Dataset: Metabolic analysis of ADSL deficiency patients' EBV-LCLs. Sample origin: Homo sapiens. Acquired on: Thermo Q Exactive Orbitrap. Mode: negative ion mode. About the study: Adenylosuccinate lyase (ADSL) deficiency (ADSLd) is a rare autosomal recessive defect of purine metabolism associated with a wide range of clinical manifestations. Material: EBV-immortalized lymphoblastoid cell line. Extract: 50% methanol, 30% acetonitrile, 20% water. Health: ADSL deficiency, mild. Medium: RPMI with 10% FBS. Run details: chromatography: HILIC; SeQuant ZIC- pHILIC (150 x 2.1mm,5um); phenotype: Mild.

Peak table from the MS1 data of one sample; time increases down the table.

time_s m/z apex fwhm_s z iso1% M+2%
607 145.013 9.2e4 8 - - -
607 366.152 8.9e4 15 - - -
607 251.026 7.7e4 9 - - -
607 331.072 7.6e4 32 - - -
607 315.058 5.5e4 5 - - -
608 385.147 4.8e5 14 - - -
608 403.556 4.3e5 11 2 30 -
608 335.095 4.3e5 12 1 18 -
608 503.147 1.5e5 8 - - -
608 94.993 8.2e4 18 - - -
610 114.020 7.0e5 8 - - -
610 107.025 2.0e5 15 - - -
610 808.120 1.8e5 12 - - -
610 125.097 1.2e5 76 - - -
610 131.071 1.1e5 50 - - -
610 144.077 6.8e4 4 - - -
611 356.150 3.1e5 14 - - -
611 201.019 2.7e5 15 - - -
611 524.201 8.9e4 10 - - -
611 183.018 8.5e4 14 - - -
611 475.147 7.7e4 10 - - -
611 383.194 6.5e4 13 - - -
612 229.044 5.7e5 16 - - -
612 153.028 4.8e5 6 - - -
612 649.216 3.6e5 11 - - -
612 239.077 1.4e5 18 - - -
612 386.150 8.0e4 11 - - -
612 692.253 6.9e4 9 - - -
612 126.020 6.9e4 10 - - -
612 203.093 6.8e4 45 - - -
613 125.036 5.0e5 13 - - -
613 101.072 3.8e5 13 - - -
613 635.201 2.7e5 10 1 23 -
613 109.041 1.8e5 13 - - -
613 110.025 1.6e5 75 - - -
613 203.834 1.6e5 175 - - -
613 817.268 1.4e5 10 - - -
613 265.021 1.3e5 10 - - -
613 371.131 1.2e5 8 - - -
613 803.251 9.1e4 11 - - -
613 329.078 8.7e4 9 - - -
613 221.150 8.4e4 83 - - -
613 329.087 7.9e4 11 - - -
614 277.115 6.7e5 13 - - -
614 105.936 5.9e5 58 - - -
614 145.043 5.7e5 8 - - -
614 145.079 5.5e5 9 - - -
614 145.052 2.4e5 11 - - -
614 145.073 1.7e5 13 - - -
614 145.047 1.7e5 14 - - -
614 145.109 1.1e5 10 - - -
614 131.061 9.8e4 6 - - -
614 115.921 8.6e4 9 - - -
616 145.081 3.8e5 14 - - -
616 125.900 3.7e5 18 - - -
616 82.030 1.5e5 16 - - -
616 131.030 1.2e5 6 - - -
616 93.018 8.1e4 64 - - -
616 128.072 7.8e4 65 - - -
617 129.092 7.2e5 19 - - -
617 145.111 1.4e5 9 - - -
617 145.083 1.3e5 14 - - -
617 145.038 1.1e5 16 - - -
617 489.131 8.2e4 9 - - -
617 342.135 7.4e4 11 - - -
618 467.149 4.5e5 11 1 17 -
618 111.020 4.3e5 20 - - -
618 97.041 1.6e5 38 - - -
618 263.100 1.2e5 8 - - -
618 187.004 9.6e4 9 - - -
618 264.161 7.7e4 12 - - -
618 278.119 7.2e4 7 - - -
620 95.025 2.7e5 20 - - -
620 132.043 2.3e5 13 - - -
620 321.079 2.1e5 11 - - -
620 453.134 1.6e5 8 - - -
620 621.185 1.1e5 10 - - -
620 789.237 7.0e4 4 - - -
621 73.030 5.4e5 54 - - -
621 72.009 7.6e4 16 - - -
621 487.179 6.5e4 8 - - -
621 352.137 5.0e4 13 - - -
621 159.103 4.9e4 14 - - -
622 305.012 6.2e5 13 - - -
622 105.936 6.2e5 16 - - -
622 145.051 2.4e5 9 - - -
622 215.029 1.4e5 16 - - -
622 249.055 1.1e5 11 - - -
622 185.045 8.5e4 24 - - -
622 87.020 6.5e4 10 - - -
622 115.051 6.2e4 21 - - -
622 241.108 5.4e4 11 - - -
622 127.015 5.2e4 30 - - -
623 193.021 2.0e5 13 - - -
623 343.062 1.6e5 9 - - -
623 306.011 6.2e4 9 - - -
623 219.208 6.2e4 13 - - -
623 280.983 5.2e4 20 - - -
623 108.046 4.9e4 23 - - -
625 273.008 1.7e5 11 - - -
625 216.024 1.7e5 10 - - -
625 258.993 1.5e5 9 - - -
625 341.109 1.3e5 13 - - -
625 219.187 1.1e5 16 - - -
625 298.985 8.5e4 6 - - -
625 364.957 7.5e4 8 - - -
625 382.989 6.2e4 6 - - -
625 114.902 5.5e4 21 - - -
625 181.014 5.4e4 13 - - -
625 84.991 5.2e4 15 - - -
626 129.092 6.2e5 13 - - -
626 96.009 4.3e5 30 - - -
626 76.970 3.9e5 49 - - -
626 145.051 2.6e5 20 - - -
626 80.917 2.2e5 16 - - -
626 142.917 1.2e5 16 - - -
626 222.765 8.5e4 13 - - -
626 313.001 7.5e4 10 - - -
626 378.973 6.7e4 8 - - -
626 224.763 6.6e4 11 - - -
626 155.947 6.3e4 10 - - -
626 160.849 6.1e4 11 - - -
627 154.947 5.6e5 13 - - -
627 235.954 2.0e5 14 - - -
627 156.943 1.6e5 14 - - -
627 176.817 1.1e5 11 - - -
627 180.813 8.7e4 9 - - -
627 233.924 7.2e4 10 - - -
627 253.218 5.9e4 40 - - -
627 234.922 5.1e4 9 - - -
628 232.925 5.1e5 10 - - -
628 173.957 4.2e5 13 1 15 -
628 162.960 3.5e5 13 - - -
628 174.955 2.8e5 13 - - -
628 78.919 1.9e5 21 - - -
628 188.939 1.4e5 14 - - -
628 140.919 1.2e5 14 - - -
628 119.035 9.1e4 28 - - -
628 146.966 8.7e4 9 - - -
628 140.978 8.4e4 19 - - -
628 334.897 8.1e4 6 - - -
628 206.950 7.6e4 13 - - -
628 222.915 7.5e4 9 - - -
628 250.037 6.8e4 13 - - -
628 262.908 6.7e4 5 - - -
628 202.072 6.2e4 52 - - -
628 181.072 6.0e4 11 - - -
628 283.079 4.9e4 10 - - -
630 116.929 4.6e5 15 - - -
630 664.119 4.0e5 10 1 29 -
630 126.905 1.3e5 23 - - -
630 122.968 1.2e5 19 - - -
630 195.906 1.0e5 15 - - -
630 206.047 9.8e4 16 - - -
630 208.935 8.3e4 10 - - -
630 313.931 7.8e4 10 - - -
630 83.036 7.1e4 13 - - -
630 269.213 5.5e4 6 - - -
630 267.160 5.4e4 11 - - -
630 260.129 5.4e4 18 - - -
631 96.977 3.9e5 9 - - -
631 228.932 2.8e5 11 - - -
631 125.900 2.5e5 10 - - -
631 184.968 2.2e5 20 - - -
631 166.957 1.5e5 20 - - -
631 252.884 1.3e5 13 - - -
631 272.884 1.1e5 13 - - -
631 254.882 1.1e5 11 - - -
631 294.904 1.0e5 8 - - -
631 170.102 1.0e5 23 - - -
631 331.555 9.0e4 6 - - -
631 94.971 6.4e4 10 - - -
631 310.903 6.3e4 6 - - -
631 207.087 5.2e4 18 - - -
631 223.109 4.9e4 19 - - -
632 74.025 5.7e5 5 - - -
632 368.038 2.1e5 13 - - -
632 209.067 7.3e4 15 - - -
632 456.005 6.9e4 5 - - -
632 203.093 4.8e4 15 - - -
632 390.021 4.8e4 5 - - -
633 278.001 1.7e5 6 - - -
633 372.023 1.6e5 8 - - -
633 411.090 7.9e4 10 - - -
633 321.131 6.4e4 9 - - -
633 257.067 5.1e4 5 - - -
633 181.087 4.9e4 14 - - -
635 350.041 3.5e5 10 - - -
635 173.045 2.7e5 132 - - -
635 125.900 2.6e5 5 - - -
635 189.077 1.4e5 14 - - -
635 174.077 1.2e5 10 - - -
635 231.087 8.6e4 25 - - -
635 293.082 7.8e4 8 - - -
635 344.024 7.6e4 11 - - -
635 424.034 6.9e4 9 - - -
635 297.135 6.6e4 9 - - -
635 219.087 6.1e4 23 - - -
635 290.988 5.8e4 13 - - -
635 313.130 5.2e4 6 - - -
636 193.072 1.7e5 170 - - -
636 196.867 1.5e5 35 - - -
636 243.088 1.2e5 19 - - -
636 216.088 1.0e5 5 - - -
636 245.067 9.8e4 11 - - -
636 517.165 8.5e4 10 - - -
636 285.098 8.4e4 6 - - -
636 259.082 8.3e4 24 - - -
636 329.124 7.6e4 31 - - -
636 260.024 7.5e4 8 - - -
636 233.067 6.9e4 33 - - -
636 269.140 6.7e4 16 - - -
636 344.033 6.3e4 5 - - -
636 239.093 6.2e4 40 - - -
636 227.056 5.9e4 13 - - -
637 184.061 2.7e5 23 - - -
637 203.056 1.4e5 20 - - -
637 366.991 1.2e5 11 - - -
637 679.107 1.2e5 9 - - -
637 227.093 9.6e4 26 - - -
637 129.541 8.7e4 10 - - -
637 185.118 8.4e4 23 - - -
638 272.089 6.7e5 12 - - -
638 613.161 5.9e5 9 1 29 -
638 635.144 4.0e5 9 1 32 -
638 96.009 3.9e5 10 - - -
638 288.066 1.6e5 10 - - -
638 653.140 1.3e5 8 - - -
638 71.014 1.3e5 5 - - -
638 386.003 1.3e5 6 - - -
638 153.533 1.1e5 10 - - -
638 244.119 9.8e4 10 - - -
638 406.002 9.3e4 9 - - -
638 177.034 9.2e4 12 - - -
638 228.099 9.1e4 9 - - -
638 241.072 8.7e4 19 - - -
638 254.079 8.4e4 12 - - -
638 241.217 8.1e4 9 - - -
638 388.001 7.8e4 6 - - -
638 135.541 7.4e4 12 - - -
640 140.072 4.6e5 28 1 9 -
640 115.004 2.6e5 6 - - -
640 76.521 2.6e5 11 - - -
640 257.078 2.5e5 7 - - -
640 75.009 2.3e5 203 - - -
640 78.959 2.0e5 14 - - -
640 367.990 2.0e5 11 - - -
640 304.061 1.6e5 14 - - -
640 262.087 1.6e5 11 - - -
640 194.869 1.5e5 44 - - -
640 201.041 1.1e5 12 - - -
640 124.002 9.4e4 29 - - -
640 315.058 8.7e4 13 - - -
640 258.039 8.1e4 7 - - -
640 143.046 5.1e4 7 - - -
640 384.178 4.7e4 10 - - -
641 146.039 6.2e5 10 - - -
641 475.112 4.9e5 11 - - -
641 146.064 4.6e5 15 - - -
641 497.095 4.6e5 15 1 18 -
641 125.900 3.0e5 10 - - -
641 146.037 2.5e5 12 - - -
641 129.019 2.5e5 19 - - -
641 305.045 2.3e5 12 - - -
641 657.126 2.2e5 10 - - -
641 306.053 2.1e5 14 - - -
641 306.026 1.9e5 12 - - -
641 519.076 1.8e5 11 - - -
641 321.088 1.7e5 15 - - -
641 848.142 9.8e4 7 - - -
641 260.089 9.6e4 11 - - -
641 146.082 9.5e4 10 - - -
641 231.051 5.1e4 15 - - -
642 202.003 2.8e5 14 - - -
642 188.963 1.6e5 9 - - -
642 369.987 1.4e5 11 - - -
642 688.111 8.7e4 10 - - -
642 515.091 4.8e4 9 - - -
643 293.099 4.2e5 10 - - -
643 215.056 2.3e5 54 - - -
643 831.139 1.5e5 11 - - -
643 331.046 1.3e5 9 - - -
643 666.130 1.2e5 10 - - -
643 170.046 9.9e4 18 - - -
643 157.014 9.5e4 10 - - -
645 337.063 6.5e5 11 1 14 -
645 98.025 6.0e5 363 - - -
645 80.965 4.6e5 246 - - -
645 809.157 4.4e5 7 1 32 -
645 245.971 4.0e5 7 - - -
645 183.971 1.9e5 6 - - -
645 357.134 1.7e5 10 - - -
645 484.117 1.5e5 11 - - -
645 94.030 1.3e5 9 - - -
645 201.981 1.1e5 10 - - -
645 250.093 9.7e4 11 - - -
645 186.026 7.5e4 7 - - -
645 234.978 4.9e4 6 - - -
646 146.054 4.1e5 14 - - -
646 191.020 4.0e5 14 - - -
646 146.029 3.7e5 9 - - -
646 359.045 2.3e5 11 - - -
646 146.060 2.1e5 10 - - -
646 146.025 1.9e5 30 - - -
646 144.067 1.5e5 18 - - -
646 95.025 1.2e5 80 - - -
646 133.014 1.1e5 9 - - -
646 205.072 1.0e5 24 - - -
646 266.005 7.2e4 9 - - -
646 102.053 5.7e4 5 - - -
647 506.099 2.0e5 9 - - -
647 684.085 1.8e5 15 - - -
647 146.068 1.3e5 11 - - -
647 200.986 1.3e5 23 - - -
647 397.989 1.1e5 13 - - -
647 219.164 1.0e5 18 - - -
647 128.030 9.3e4 7 - - -
647 269.103 8.3e4 25 - - -
647 267.161 6.7e4 6 - - -
648 129.092 6.2e5 19 - - -
648 105.936 5.6e5 28 - - -
648 261.073 4.6e5 8 - - -
648 189.040 1.9e5 19 - - -
648 205.832 9.2e4 42 - - -
648 528.081 9.2e4 11 - - -
648 136.040 6.8e4 14 - - -
648 135.971 6.2e4 21 - - -
648 383.085 5.9e4 5 - - -
648 300.120 5.8e4 5 - - -
650 320.011 5.7e5 20 - - -
650 175.061 4.7e5 86 - - -
650 208.020 3.6e5 19 - - -
650 107.934 3.1e5 178 - - -
650 125.900 2.8e5 18 - - -
650 243.062 2.7e5 9 - - -
650 217.072 1.1e5 53 - - -
650 245.103 8.5e4 35 - - -
650 94.993 8.1e4 8 - - -
650 302.100 7.2e4 6 - - -
650 244.119 6.6e4 19 - - -
650 127.015 5.7e4 18 - - -
650 307.167 5.4e4 15 - - -
650 219.051 5.3e4 9 - - -
651 267.072 3.3e5 15 - - -
651 313.985 8.4e4 10 - - -
651 359.169 7.0e4 9 - - -
651 155.035 6.6e4 9 - - -
651 231.023 5.9e4 9 - - -
651 159.103 5.8e4 21 - - -
651 209.082 4.9e4 5 - - -
652 225.099 2.1e5 8 - - -
652 273.992 1.8e5 9 - - -
652 187.061 1.6e5 71 - - -
652 238.109 1.5e5 69 - - -
652 261.029 1.1e5 10 - - -
652 185.045 8.7e4 9 - - -
652 260.129 8.2e4 15 - - -
652 183.066 7.1e4 39 - - -
652 388.014 6.2e4 5 - - -
652 114.937 6.0e4 16 - - -
652 223.109 5.6e4 20 - - -
652 283.119 5.2e4 11 - - -
653 76.970 3.7e5 6 - - -
653 350.041 1.5e5 13 - - -
653 254.882 1.5e5 10 - - -
653 236.030 1.1e5 8 - - -
653 200.057 7.8e4 15 - - -
653 140.986 7.3e4 14 - - -
653 379.957 5.9e4 8 - - -
653 169.123 5.6e4 20 - - -
653 166.040 5.6e4 25 - - -
653 137.001 5.1e4 49 - - -
655 96.977 3.8e5 23 - - -
655 173.957 3.7e5 9 1 17 -
655 252.884 1.7e5 9 - - -
655 154.062 1.4e5 10 - - -
655 188.939 1.2e5 11 - - -
655 257.103 6.4e4 11 - - -
655 310.902 6.1e4 6 - - -
655 319.027 5.0e4 6 - - -
655 250.037 4.9e4 16 - - -
656 154.947 5.5e5 9 - - -
656 232.925 5.3e5 6 - - -
656 174.955 2.6e5 9 - - -
656 235.954 2.5e5 9 - - -
656 228.932 2.2e5 9 - - -
656 118.051 1.2e5 15 - - -
656 313.931 9.5e4 8 - - -
656 372.023 8.4e4 8 - - -
656 411.091 8.2e4 9 - - -
656 140.978 7.8e4 11 - - -
656 233.924 7.7e4 6 - - -
656 206.950 7.5e4 8 - - -
656 334.896 7.1e4 6 - - -
656 294.904 6.1e4 8 - - -
656 225.077 5.6e4 14 - - -
656 146.966 5.6e4 6 - - -
656 155.947 5.5e4 8 - - -
656 139.077 5.1e4 19 - - -
657 126.905 1.6e5 16 - - -
